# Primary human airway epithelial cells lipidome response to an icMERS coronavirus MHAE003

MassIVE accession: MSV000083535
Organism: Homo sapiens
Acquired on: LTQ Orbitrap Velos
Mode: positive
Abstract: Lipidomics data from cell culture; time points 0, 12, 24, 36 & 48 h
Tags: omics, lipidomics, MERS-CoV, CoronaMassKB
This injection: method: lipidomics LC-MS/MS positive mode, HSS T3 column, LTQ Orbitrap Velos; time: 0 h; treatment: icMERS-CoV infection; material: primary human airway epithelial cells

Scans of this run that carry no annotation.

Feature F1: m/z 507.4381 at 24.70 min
-----
#1 283.280=29
#2 283.883=4
#3 395.465=100
#4 396.308=7
#5 447.482=6
#6 448.457=4
-----

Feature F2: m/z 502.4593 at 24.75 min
-----
#1 123.164=10
#2 140.174=68
#3 252.119=4
#4 329.242=5
#5 359.323=10
#6 364.726=5
#7 392.757=4
#8 410.331=4
#9 419.657=6
#10 428.492=5
#11 439.535=18
#12 441.497=9
#13 446.675=19
#14 456.716=11
#15 458.693=7
#16 459.523=9
#17 466.732=11
#18 468.681=6
#19 470.557=11
#20 472.787=7
#21 485.494=100
#22 488.662=11
#23 494.117=6
-----

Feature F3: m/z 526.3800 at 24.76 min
-----
#1 184.115=18
#2 185.073=7
#3 186.146=4
#4 463.656=3
#5 506.594=3
#6 507.561=38
#7 508.527=100
#8 509.470=11
-----

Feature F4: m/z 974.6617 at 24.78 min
-----
#1 235.187=18
#2 279.224=13
#3 323.154=6
#4 337.399=8
#5 351.422=9
#6 353.411=100
#7 367.399=5
#8 379.346=6
#9 411.357=7
#10 439.500=4
#11 440.788=5
#12 441.524=38
#13 485.489=6
#14 499.543=5
#15 529.589=7
#16 543.422=4
#17 546.469=14
#18 573.633=5
#19 649.588=6
#20 693.680=4
#21 862.101=16
#22 862.899=12
#23 925.306=5
#24 929.507=7
#25 934.432=4
#26 956.207=5
#27 957.028=29
#28 957.865=90
-----

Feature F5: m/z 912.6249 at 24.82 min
-----
#1 227.210=100
#2 228.056=5
#3 271.196=2
#4 303.310=2
#5 309.365=25
#6 310.360=7
#7 359.432=3
#8 431.381=4
#9 475.512=2
#10 487.500=5
#11 531.491=3
#12 800.897=3
#13 825.812=3
#14 876.784=4
#15 894.141=2
#16 895.193=12
#17 895.847=58
-----

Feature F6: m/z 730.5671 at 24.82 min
-----
#1 97.101=8
#2 111.117=4
#3 117.091=15
#4 131.070=4
#5 133.086=100
#6 135.101=2
#7 171.138=3
#8 175.097=3
#9 177.112=25
#10 184.073=51
#11 221.139=2
#12 339.289=5
-----

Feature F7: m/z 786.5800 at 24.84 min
-----
#1 133.086=8
#2 184.073=100
#3 283.263=5
#4 309.279=41
#5 310.282=43
#6 311.285=21
-----

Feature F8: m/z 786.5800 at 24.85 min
-----
#1 184.217=7
#2 311.386=13
#3 441.379=2
#4 442.529=3
#5 674.859=3
#6 768.138=9
#7 768.876=71
#8 769.809=100
-----

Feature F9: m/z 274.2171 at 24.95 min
-----
#1 120.084=9
#2 136.123=3
#3 137.013=2
#4 145.191=3
#5 148.195=2
#6 161.899=29
#7 164.164=2
#8 168.207=4
#9 178.126=2
#10 179.879=3
#11 195.111=4
#12 196.231=9
#13 203.260=14
#14 214.222=4
#15 215.251=7
#16 228.259=4
#17 230.262=3
#18 231.240=6
#19 232.284=13
#20 242.188=3
#21 255.268=8
#22 256.308=61
#23 257.232=100
-----

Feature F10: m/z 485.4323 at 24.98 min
-----
#1 149.190=3
#2 265.328=3
#3 289.308=4
#4 341.413=8
#5 345.670=3
#6 359.423=8
#7 363.415=12
#8 365.435=4
#9 368.701=3
#10 373.350=5
#11 383.418=13
#12 393.484=3
#13 398.451=4
#14 401.429=5
#15 411.499=7
#16 421.705=7
#17 425.344=13
#18 426.498=4
#19 428.673=12
#20 429.502=32
#21 438.665=7
#22 441.488=5
#23 443.480=6
#24 449.537=10
#25 450.690=4
#26 452.910=3
#27 467.572=100
#28 468.548=22
-----

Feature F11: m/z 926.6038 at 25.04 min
-----
#1 235.229=2
#2 309.336=100
#3 309.961=9
#4 353.357=2
#5 441.486=2
#6 569.569=5
#7 613.677=4
#8 813.854=9
#9 814.849=16
#10 908.849=4
#11 909.873=20
-----

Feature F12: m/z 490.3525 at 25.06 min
-----
#1 308.347=2
#2 347.258=23
#3 378.419=8
#4 417.352=5
#5 434.429=5
#6 445.490=6
#7 471.687=5
#8 472.655=30
#9 473.492=100
-----

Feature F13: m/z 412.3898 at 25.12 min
-----
#1 193.236=5
#2 269.340=13
#3 273.218=10
#4 307.244=5
#5 329.389=14
#6 341.396=5
#7 357.384=100
#8 367.406=74
#9 368.446=18
#10 378.724=5
#11 384.940=7
-----

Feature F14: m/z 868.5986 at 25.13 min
-----
#1 199.239=4
#2 227.285=100
#3 228.042=6
#4 431.414=4
#5 475.450=3
#6 487.400=3
#7 531.616=4
#8 644.700=4
#9 661.759=3
#10 683.851=2
#11 755.814=6
#12 756.829=16
#13 781.900=3
#14 783.854=2
#15 850.118=2
#16 851.724=60
-----

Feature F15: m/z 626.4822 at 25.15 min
-----
#1 283.353=29
#2 415.488=2
#3 514.542=42
#4 609.582=100
#5 610.271=4
-----

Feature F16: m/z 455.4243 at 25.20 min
-----
#1 140.143=100
#2 213.160=28
#3 364.358=2
#4 421.417=5
#5 422.424=6
#6 438.418=9
#7 455.421=54
-----

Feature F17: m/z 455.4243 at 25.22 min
-----
#1 138.133=2
#2 140.180=100
#3 213.214=70
#4 364.435=9
#5 395.468=3
#6 399.392=7
#7 410.477=3
#8 436.520=6
#9 437.530=21
#10 439.145=8
-----

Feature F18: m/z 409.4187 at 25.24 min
-----
#1 123.109=4
#2 149.112=6
#3 151.166=3
#4 163.141=3
#5 191.245=2
#6 201.193=3
#7 219.257=3
#8 233.270=3
#9 287.302=9
#10 297.254=3
#11 309.357=3
#12 349.411=4
#13 351.402=7
#14 353.365=13
#15 364.389=2
#16 391.473=100
-----

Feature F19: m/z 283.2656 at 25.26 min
-----
#1 99.133=26
#2 109.128=68
#3 123.132=50
#4 125.123=61
#5 135.178=100
#6 139.181=48
#7 149.194=87
#8 153.198=53
#9 191.225=72
#10 199.238=54
#11 209.132=64
#12 223.239=30
#13 248.085=60
#14 267.278=12
-----

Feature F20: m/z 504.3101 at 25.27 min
-----
#1 120.966=11
#2 140.143=2
#3 145.998=3
#4 164.008=2
#5 176.992=3
#6 195.003=11
#7 341.305=35
#8 381.297=6
#9 443.253=17
#10 461.263=100
-----

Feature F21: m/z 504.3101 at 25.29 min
-----
#1 443.439=100
#2 444.084=8
#3 461.435=85
#4 462.081=8
#5 486.529=20
-----

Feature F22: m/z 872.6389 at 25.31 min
-----
#1 215.159=2
#2 227.240=87
#3 227.953=8
#4 303.251=3
#5 309.324=4
#6 359.378=6
#7 687.848=100
#8 688.960=2
#9 759.811=2
#10 760.823=7
#11 811.836=2
#12 813.791=2
#13 854.865=7
#14 855.814=26
-----

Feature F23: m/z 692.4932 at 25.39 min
-----
#1 579.726=2
#2 675.088=11
#3 675.716=100
#4 676.402=4
-----

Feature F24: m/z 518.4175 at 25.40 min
-----
#1 138.126=6
#2 149.139=14
#3 209.201=5
#4 375.380=4
#5 405.722=3
#6 406.493=100
#7 407.356=4
#8 458.563=15
#9 459.545=3
#10 462.488=3
#11 473.580=4
#12 500.608=17
#13 501.488=13
#14 510.114=3
-----

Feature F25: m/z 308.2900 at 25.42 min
-----
#1 95.026=4
#2 111.143=16
#3 120.960=3
#4 136.173=3
#5 138.143=6
#6 139.131=7
#7 150.198=5
#8 164.198=16
#9 179.057=3
#10 181.063=3
#11 189.166=7
#12 224.269=3
#13 234.247=20
#14 236.204=7
#15 248.315=4
#16 266.333=3
#17 290.352=100
#18 291.351=4
-----

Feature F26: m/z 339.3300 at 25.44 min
-----
#1 95.111=20
#2 109.132=22
#3 113.044=16
#4 121.099=13
#5 123.143=32
#6 139.145=13
#7 141.085=12
#8 165.195=20
#9 185.226=28
#10 195.220=39
#11 199.182=29
#12 205.251=26
#13 217.229=13
#14 223.275=22
#15 256.154=15
#16 283.336=100
#17 304.269=12
#18 307.377=25
-----

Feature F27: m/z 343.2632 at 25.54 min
-----
#1 189.176=11
#2 217.141=100
#3 217.756=8
#4 259.235=2
#5 269.296=2
#6 285.323=3
#7 287.234=37
#8 324.405=3
#9 325.360=20
-----

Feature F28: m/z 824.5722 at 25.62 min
-----
#1 199.218=9
#2 303.330=3
#3 431.458=7
#4 475.501=3
#5 487.467=8
#6 531.616=5
#7 581.557=2
#8 625.595=3
#9 681.674=3
#10 712.821=2
#11 764.825=3
#12 765.832=3
#13 806.749=16
#14 807.781=100
-----

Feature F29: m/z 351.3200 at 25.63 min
-----
#1 97.116=11
#2 99.127=16
#3 111.132=23
#4 123.149=57
#5 125.147=14
#6 165.188=45
#7 179.232=28
#8 183.213=19
#9 195.248=11
#10 197.242=20
#11 211.243=17
#12 219.232=11
#13 225.250=13
#14 229.207=17
#15 238.262=10
#16 294.361=25
#17 295.306=49
#18 315.392=100
#19 334.330=36
-----

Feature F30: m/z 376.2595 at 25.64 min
-----
#1 85.054=6
#2 95.074=4
#3 97.102=5
#4 109.125=9
#5 111.121=5
#6 123.117=11
#7 137.127=5
#8 145.055=8
#9 149.090=10
#10 153.185=5
#11 166.153=6
#12 210.261=4
#13 219.258=4
#14 234.221=5
#15 262.320=10
#16 264.291=4
#17 274.178=4
#18 277.313=5
#19 291.365=4
#20 293.318=38
#21 300.326=4
#22 313.315=4
#23 317.389=9
#24 320.345=17
#25 341.385=5
#26 348.405=11
#27 358.423=100
#28 359.328=25
-----
